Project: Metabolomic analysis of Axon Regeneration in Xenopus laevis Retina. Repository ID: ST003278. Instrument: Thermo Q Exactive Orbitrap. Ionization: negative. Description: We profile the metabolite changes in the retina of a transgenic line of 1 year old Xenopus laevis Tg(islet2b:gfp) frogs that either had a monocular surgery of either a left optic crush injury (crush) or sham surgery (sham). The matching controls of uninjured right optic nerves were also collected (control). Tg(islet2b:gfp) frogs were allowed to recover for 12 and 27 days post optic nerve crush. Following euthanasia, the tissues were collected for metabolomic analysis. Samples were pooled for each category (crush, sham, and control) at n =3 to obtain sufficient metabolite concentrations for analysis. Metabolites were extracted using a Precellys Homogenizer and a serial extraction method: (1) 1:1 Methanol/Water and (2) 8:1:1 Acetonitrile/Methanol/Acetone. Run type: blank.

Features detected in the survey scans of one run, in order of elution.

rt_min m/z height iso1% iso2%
7.88 132.867 2.0e4 - -
7.88 105.018 2.4e3 - -
7.96 134.864 2.0e4 - -
7.96 190.928 1.8e4 - -
7.96 170.870 1.5e4 - -
7.96 136.862 9.0e3 - -
7.96 172.867 8.7e3 - -
7.96 158.846 7.4e3 - -
7.96 189.931 7.3e3 - -
7.96 258.916 6.6e3 - -
7.96 102.956 6.3e3 - -
7.96 174.955 5.2e3 - -
7.96 137.008 4.9e3 - -
7.96 204.943 4.2e3 - -
7.96 166.832 3.9e3 - -
7.96 179.902 2.1e3 - -
7.96 136.909 2.1e3 - -
7.96 247.890 2.0e3 - -
7.96 138.859 1.8e3 - -
7.96 154.918 1.6e3 - -
7.96 128.877 1.6e3 - -
7.96 87.715 1.0e3 - -
7.96 168.875 8.5e2 - -
7.96 520.910 7.5e2 - -
7.96 157.871 5.4e2 - -
7.96 240.855 5.4e2 - -
8.06 190.928 1.5e4 - -
8.06 172.867 6.5e3 - -
8.06 158.846 5.6e3 - -
8.06 137.008 4.1e3 - -
8.06 129.975 3.5e3 - -
8.06 238.931 3.3e3 - -
8.06 146.938 2.9e3 - -
8.06 126.880 2.6e3 - -
8.06 104.953 2.1e3 - -
8.06 789.436 9.2e2 - -
8.06 249.942 8.3e2 - -
8.06 249.964 5.3e2 - -
8.06 178.976 3.5e2 - -
8.08 82.971 5.3e3 - -
